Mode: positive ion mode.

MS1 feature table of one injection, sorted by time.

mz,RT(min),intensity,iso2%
118.065,7.59,1.6e4,-
235.169,7.59,1.3e4,-
669.414,7.59,1.3e4,10
734.567,7.59,8.6e3,-
359.166,7.59,7.9e3,-
850.551,7.59,7.7e3,-
712.452,7.59,6.1e3,-
713.446,7.59,5.1e3,-
128.061,7.59,3.8e3,-
223.167,7.59,3.4e3,-
203.179,7.59,3.4e3,-
739.399,7.59,2.9e3,-
177.163,7.59,2.8e3,-
429.159,7.59,2.4e3,-
346.271,7.59,2.3e3,-
341.304,7.59,1.7e4,-
731.539,7.59,9.5e3,-
744.577,7.59,8.7e3,-
687.388,7.59,8.0e3,45
411.179,7.59,7.5e3,-
768.562,7.59,6.9e3,-
782.850,7.59,6.7e3,-
207.137,7.59,6.6e3,-
627.532,7.59,6.1e3,-
812.612,7.59,4.6e3,-
365.162,7.59,4.6e3,-
700.489,7.59,4.6e3,-
245.227,7.59,4.1e3,-
813.684,7.59,4.0e3,-
803.537,7.59,3.8e3,-
249.185,7.59,3.2e3,-
703.844,7.59,3.2e3,-
115.054,7.59,3.2e3,-
876.570,7.59,3.1e3,-
791.552,7.59,2.9e3,-
131.086,7.59,2.7e3,-
417.198,7.59,2.6e3,-
209.153,7.59,2.5e3,-
728.578,7.59,2.4e3,-
191.179,7.59,2.3e3,-
583.323,7.60,2.0e4,-
833.588,7.60,1.2e4,-
678.507,7.60,4.5e3,-
645.297,7.60,4.2e3,-
737.521,7.60,3.7e3,-
429.152,7.60,2.8e3,-
675.435,7.60,2.5e3,-
625.516,7.60,2.3e3,-
770.608,7.60,4.0e3,-
604.537,7.60,3.0e3,-
769.550,7.60,2.4e3,-
606.554,7.60,2.3e3,-
480.344,7.61,2.1e4,-
633.520,7.61,3.6e3,-
565.312,7.61,9.2e3,-
502.329,7.61,4.4e3,-
639.287,7.62,2.5e3,-
313.272,7.62,1.4e4,-
740.480,7.62,8.0e3,-
425.287,7.62,7.8e3,-
367.322,7.63,9.6e3,-
490.332,7.63,5.8e3,-
336.324,7.64,3.7e3,-
166.107,7.64,3.0e3,-
142.983,7.64,2.9e3,-
445.332,7.65,3.4e3,-
258.130,7.65,2.4e3,-
343.787,7.65,4.8e3,-
472.368,7.65,3.2e3,-
174.128,7.65,3.2e3,-
282.642,7.65,2.6e3,-
460.271,7.65,2.5e3,-
524.405,7.65,2.3e3,-
751.410,7.66,6.7e3,-
550.387,7.66,5.6e3,-
280.095,7.66,3.5e3,-
552.401,7.66,9.3e3,-
369.209,7.66,5.0e3,-
338.340,7.66,4.1e3,-
343.286,7.67,9.8e3,-
387.181,7.67,8.9e3,-
375.226,7.67,6.2e3,-
722.508,7.68,8.7e3,-
393.333,7.68,2.9e3,-
259.242,7.68,2.8e3,-
376.320,7.68,2.5e3,-
572.367,7.68,2.5e3,-
556.336,7.69,1.0e4,17
666.482,7.69,7.2e3,-
574.385,7.69,6.7e3,-
824.552,7.69,5.8e3,-
844.524,7.69,5.4e3,-
393.197,7.69,4.6e3,-
175.147,7.69,3.9e3,-
189.164,7.69,3.7e3,-
161.132,7.69,3.5e3,-
836.538,7.69,3.5e3,-
207.175,7.69,2.6e3,-
281.247,7.69,2.0e4,-
850.551,7.69,2.0e4,14
766.568,7.69,1.9e4,65
794.589,7.69,1.1e4,-
764.542,7.69,7.6e3,-
725.830,7.69,7.2e3,-
876.570,7.69,7.0e3,26
700.486,7.69,7.0e3,-
820.517,7.69,6.9e3,-
639.387,7.69,6.6e3,54
896.535,7.69,6.5e3,-
344.243,7.69,6.4e3,19
816.583,7.69,6.2e3,-
707.376,7.69,6.0e3,-
360.221,7.69,5.9e3,-
872.534,7.69,5.4e3,30
791.547,7.69,4.6e3,-
835.663,7.69,4.6e3,-
341.161,7.69,4.6e3,-
848.538,7.69,4.2e3,-
769.483,7.69,4.0e3,-
818.597,7.69,3.5e3,-
793.547,7.69,3.5e3,-
303.217,7.69,3.2e3,-
547.487,7.69,3.1e3,-
193.159,7.69,3.1e3,-
163.148,7.69,2.8e3,-
147.115,7.69,2.7e3,-
599.501,7.69,2.7e3,-
461.187,7.69,2.7e3,-
179.144,7.69,2.5e3,-
709.374,7.69,2.3e3,-
334.166,7.69,2.3e3,-
325.212,7.70,1.4e4,-
361.234,7.70,1.0e4,-
723.502,7.70,8.8e3,-
335.163,7.70,8.5e3,-
546.484,7.70,8.3e3,-
577.519,7.70,5.4e3,-
831.562,7.70,4.6e3,-
217.107,7.70,4.3e3,-
740.550,7.70,4.0e3,-
745.480,7.70,3.2e3,-
221.227,7.70,2.4e3,-
537.338,7.70,2.0e4,-
846.523,7.70,4.1e3,-
626.393,7.71,4.1e3,-
538.343,7.72,5.9e3,-
357.299,7.72,1.1e4,-
265.253,7.72,9.0e3,-
340.290,7.72,4.8e3,-
706.579,7.72,2.6e3,-
670.420,7.73,2.5e3,-
353.264,7.73,5.4e3,-
407.313,7.73,5.3e3,-
429.296,7.73,4.8e3,-
435.346,7.74,2.4e3,-
415.236,7.74,7.2e3,-
399.257,7.74,3.1e3,-
218.151,7.74,2.6e3,-
375.288,7.75,3.4e3,-
775.545,7.76,3.5e3,-
375.283,7.76,3.0e3,-
335.295,7.76,2.8e3,-
719.574,7.76,2.5e3,-
775.538,7.76,2.6e3,-
709.493,7.78,3.8e3,-
478.326,7.78,3.0e3,-
492.344,7.79,8.4e3,-
516.383,7.79,3.0e3,-
247.167,7.79,2.6e3,-
384.307,7.79,2.4e3,-
210.127,7.79,7.5e3,-
369.336,7.79,6.1e3,-
217.104,7.79,5.0e3,-
478.330,7.79,3.0e3,-
548.301,7.79,2.5e3,-
621.439,7.80,1.1e4,-
750.531,7.80,8.8e3,-
590.358,7.80,3.7e3,-
236.070,7.80,3.0e3,-
284.910,7.80,2.5e3,-
728.559,7.80,2.3e3,-
104.107,7.80,1.0e4,-
383.277,7.80,4.2e3,-
280.098,7.80,3.6e3,-
166.108,7.80,3.4e3,-
400.304,7.81,3.8e3,-
686.436,7.81,2.6e3,-
331.262,7.82,1.2e4,-
375.226,7.82,9.5e3,-
387.181,7.82,4.0e3,37
515.311,7.82,3.9e3,-
560.381,7.82,3.0e3,-
413.267,7.82,8.9e3,-
560.369,7.82,3.3e3,-
442.260,7.82,2.6e3,-
441.251,7.83,1.2e4,-
376.274,7.83,3.7e3,-
100.511,7.83,3.6e3,-
362.236,7.83,3.6e3,-
425.277,7.83,3.2e3,-
